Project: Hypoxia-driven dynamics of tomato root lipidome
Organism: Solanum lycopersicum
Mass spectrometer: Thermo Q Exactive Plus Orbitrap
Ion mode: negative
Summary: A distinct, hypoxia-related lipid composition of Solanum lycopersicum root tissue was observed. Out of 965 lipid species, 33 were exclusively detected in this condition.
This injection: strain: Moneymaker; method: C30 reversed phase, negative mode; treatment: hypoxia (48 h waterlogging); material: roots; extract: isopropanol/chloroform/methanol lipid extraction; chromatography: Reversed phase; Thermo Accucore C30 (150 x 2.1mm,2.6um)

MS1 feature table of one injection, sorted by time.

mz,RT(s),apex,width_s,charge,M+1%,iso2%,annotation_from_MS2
187.0967,59,1.7e6,9,1,11,-,
249.0613,59,1.5e6,13,1,11,-,
322.9041,59,1.1e6,8,-,-,-,
130.9428,59,9.5e5,9,-,-,-,
260.8731,59,9.1e5,6,-,-,-,
238.8910,59,8.8e5,8,-,-,-,
284.8967,59,8.5e5,8,-,-,-,
270.8908,59,8.4e5,8,-,-,-,
180.9205,59,8.3e5,9,-,-,-,
159.0286,59,6.3e5,9,-,-,-,
407.1556,59,6.1e5,11,-,-,-,
248.9086,59,5.8e5,8,-,-,-,
166.9422,59,5.6e5,9,-,-,-,
274.8680,59,5.6e5,8,-,-,-,
181.0496,59,5.5e5,9,-,-,-,
121.0281,61,1.8e7,8,1,7,-,
315.1272,61,5.7e6,9,1,17,4,
216.9088,61,5.6e6,8,-,-,-,
185.0810,61,2.0e6,8,1,10,-,
329.2333,61,1.5e6,9,1,21,-,
145.0858,61,1.5e6,8,-,-,-,
219.1748,61,8.7e5,8,-,-,-,
336.8588,61,8.0e5,8,-,-,-,
327.2176,61,7.9e5,9,1,23,-,
144.0442,61,7.0e5,8,-,-,-,
215.1282,61,6.9e5,8,-,-,-,
171.1016,61,6.9e5,9,-,-,-,
131.0700,61,6.6e5,9,-,-,-,
151.0389,61,6.6e5,9,-,-,-,
211.0969,61,6.4e5,8,-,-,-,
287.0020,61,6.2e5,8,-,-,-,
325.2018,61,5.9e5,11,-,-,-,C18H29O5-
227.0920,61,5.9e5,9,-,-,-,
171.0652,61,5.9e5,8,-,-,-,
201.1124,61,5.8e5,9,-,-,-,
314.8770,61,5.5e5,6,-,-,-,
255.1236,61,5.5e5,8,-,-,-,
134.8933,62,1.1e7,6,-,-,-,
347.0594,62,5.6e6,9,1,11,-,
136.8903,62,3.4e6,6,-,-,-,
221.0813,62,3.4e6,8,1,11,-,
138.0183,62,1.2e6,9,-,-,-,
135.8934,62,1.2e6,6,-,-,-,
481.2289,62,1.1e6,8,1,26,-,C21H37O12-
241.0866,62,1.1e6,8,1,17,18,
483.2449,62,9.1e5,8,1,24,-,C21H39O12-
159.1015,62,8.2e5,9,-,-,-,
169.0859,62,6.2e5,11,-,-,-,
194.9267,64,1.2e7,10,-,-,-,
196.9225,64,1.2e6,8,-,-,-,
173.1173,64,1.0e6,11,-,-,-,
115.0750,64,6.6e5,11,-,-,-,
259.8393,66,1.5e6,8,-,-,-,
253.1443,66,1.0e6,14,1,13,-,C14H21O4-
196.8845,66,9.9e5,8,-,-,-,
239.0711,66,8.2e5,8,-,-,-,
193.0861,67,9.2e5,10,1,12,-,
293.1758,69,4.1e7,6,1,19,2,
407.1684,69,4.7e6,10,1,19,3,
267.1600,69,4.6e6,10,1,15,-,
587.3587,69,2.5e6,6,1,36,-,
339.1811,69,2.4e6,6,1,18,-,C18H27O6-
141.0908,69,2.3e6,8,1,9,-,
223.1334,69,1.8e6,8,1,12,-,
453.1584,69,1.7e6,8,1,30,-,
236.1050,69,1.4e6,6,1,11,-,
309.1707,69,1.1e6,6,1,20,-,
221.1540,69,1.0e6,6,1,14,-,
187.1330,69,1.0e6,10,1,9,-,
393.1013,69,9.9e5,6,1,22,-,
438.0984,69,8.9e5,8,1,21,-,
251.1650,69,7.3e5,10,1,17,-,
209.1176,69,7.0e5,8,-,-,-,
220.1460,69,5.5e5,6,-,-,-,
265.1477,71,6.1e7,6,1,13,4,
559.3306,71,2.8e6,5,1,35,10,
239.1285,71,2.7e6,8,1,15,-,
311.2227,71,2.1e6,10,1,18,2,
363.1153,71,1.4e6,6,1,13,-,
309.2071,71,1.3e6,13,1,21,-,C18H29O4-
331.1762,71,1.1e6,8,1,17,-,
329.1606,71,8.9e5,10,1,19,-,
116.9057,72,7.5e6,8,1,1,106,
179.1067,72,7.0e6,13,1,13,-,
277.1840,72,3.6e6,6,1,14,5,
136.8903,72,2.0e6,10,-,-,-,
225.1127,72,6.4e5,13,1,13,-,
197.8071,74,1.8e6,6,-,-,-,
195.8100,74,1.3e6,6,-,-,-,
301.1655,74,9.6e5,16,1,18,-,C15H25O6-
199.8042,74,8.5e5,6,-,-,-,
508.1794,77,3.0e6,10,1,24,4,
440.1923,77,2.8e6,11,1,26,4,C21H30NO9-
394.1867,77,1.3e6,10,1,20,-,
554.1694,77,1.0e6,22,1,34,8,
100.9321,79,2.9e6,13,-,-,-,
174.9551,79,7.6e5,106,-,-,-,
394.0790,79,5.8e5,14,1,23,-,
142.9277,85,8.9e5,16,-,-,-,
116.9194,88,2.4e6,20,-,-,-,
113.9248,93,1.1e6,19,-,-,-,
117.9272,94,1.1e6,26,-,-,-,
146.9205,97,6.1e5,57,-,-,-,
114.9326,97,5.4e5,116,-,-,-,
293.1791,99,5.2e6,9,1,14,4,
258.9005,99,2.3e6,116,-,-,-,
291.1999,100,8.6e5,33,1,18,6,
117.9176,102,6.7e5,20,-,-,-,
117.9349,103,6.6e5,34,-,-,-,
101.9322,103,6.0e5,113,-,-,-,
100.9321,105,5.0e6,23,-,-,-,
142.9277,105,1.1e6,18,-,-,-,
115.9192,105,2.3e7,114,-,-,-,
144.9221,105,2.1e7,206,1,1,-,
116.9270,105,1.0e7,191,-,-,-,
132.9221,105,7.6e6,67,1,0,3,
116.9195,105,2.7e6,28,1,8,-,
145.9224,105,2.4e6,206,-,-,-,
113.9248,105,1.2e6,15,-,-,-,
117.9272,105,1.2e6,97,1,10,-,
142.9277,108,1.1e6,6,-,-,-,
100.9321,112,4.4e6,13,-,-,-,
193.9258,112,2.9e6,470,1,4,-,
200.8580,113,9.0e5,181,-,-,-,
194.9234,116,7.2e5,411,-,-,-,
189.9202,117,2.1e6,207,-,-,-,
116.9196,117,1.8e6,7,-,-,-,
303.8982,117,1.2e6,154,1,22,-,
142.9277,117,1.1e6,17,-,-,-,
199.8502,117,1.0e6,114,-,-,-,
145.9299,117,8.8e5,204,-,-,-,
564.3302,120,9.5e5,25,1,27,6,LPC 18:2; C26H50NO7P [M+HCOO]-
417.8755,120,6.4e5,59,1,41,11,
117.9349,120,5.5e5,9,-,-,-,
116.9196,123,1.7e6,4,-,-,-,
476.2778,127,1.2e6,20,1,25,5,LPE 18:2; C23H44NO7P [M-H]-
100.9321,128,3.1e6,9,-,-,-,
212.9101,129,1.6e6,182,-,-,-,
142.9277,129,7.9e5,4,-,-,-,
113.9248,133,6.9e5,2,-,-,-,
113.9248,138,7.5e5,5,-,-,-,
116.9195,140,1.8e6,4,-,-,-,
116.9196,144,1.6e6,3,-,-,-,
192.9280,147,1.8e6,458,-,-,-,
113.9248,147,7.4e5,12,-,-,-,
100.9321,153,3.0e6,8,-,-,-,
113.9248,153,7.7e5,13,-,-,-,
116.9195,154,1.9e6,6,-,-,-,
117.9349,155,5.8e5,14,-,-,-,
540.3303,162,1.2e6,26,1,28,6,
117.9349,162,5.5e5,3,-,-,-,
116.9197,165,1.6e6,3,-,-,-,
116.9194,165,1.8e6,6,-,-,-,
132.9221,168,5.4e6,43,1,0,-,
100.9321,168,3.4e6,10,-,-,-,
142.9277,168,8.4e5,11,-,-,-,
113.9248,168,7.9e5,10,-,-,-,
149.9356,168,6.9e5,108,-,-,-,
117.9349,168,5.6e5,4,-,-,-,
452.2780,169,1.2e6,21,1,27,4,LPE 16:0; C21H44NO7P [M-H]-
116.9195,173,1.7e6,7,-,-,-,
116.9195,175,1.3e6,3,-,-,-,
573.3899,176,1.6e6,28,1,34,7,
100.9321,178,3.0e6,21,-,-,-,
142.9277,178,9.0e5,12,-,-,-,
113.9248,178,7.5e5,10,-,-,-,
117.9349,178,5.8e5,12,-,-,-,
116.9195,182,1.7e6,7,-,-,-,
485.3375,184,2.6e6,23,1,26,5,
116.9195,187,1.4e6,4,1,10,-,
142.9277,188,6.8e5,3,-,-,-,
142.9277,190,7.9e5,6,-,-,-,
113.9248,190,6.5e5,8,-,-,-,
116.9195,191,1.3e6,3,-,-,-,
219.1748,194,9.0e6,17,1,17,1,
100.9321,197,2.4e6,5,-,-,-,
142.9277,203,7.3e5,20,-,-,-,
100.9321,206,2.6e6,7,-,-,-,
116.9195,206,1.6e6,12,-,-,-,
134.8933,206,7.2e5,29,-,-,-,
113.9248,206,6.8e5,13,-,-,-,
118.9227,206,5.4e5,39,-,-,-,
100.9321,212,3.0e6,6,-,-,-,
116.9195,212,1.6e6,7,-,-,-,
100.9321,221,2.9e6,14,-,-,-,
113.9248,221,6.5e5,5,-,-,-,
117.9349,223,5.8e5,6,-,-,-,
132.9221,224,5.0e6,74,-,-,-,
116.9195,224,1.6e6,14,-,-,-,
117.9272,227,8.1e5,239,-,-,-,
422.1401,228,8.5e5,14,-,-,-,
117.9349,228,5.7e5,16,-,-,-,
100.9321,229,2.6e6,3,-,-,-,
149.9356,229,6.5e5,120,-,-,-,
142.9277,233,6.7e5,4,-,-,-,
100.9321,238,2.5e6,12,-,-,-,
118.9228,238,5.6e5,22,-,-,-,
279.0720,240,6.9e5,7,1,12,-,
134.8933,241,7.0e5,27,-,-,-,
113.9248,247,6.3e5,7,-,-,-,
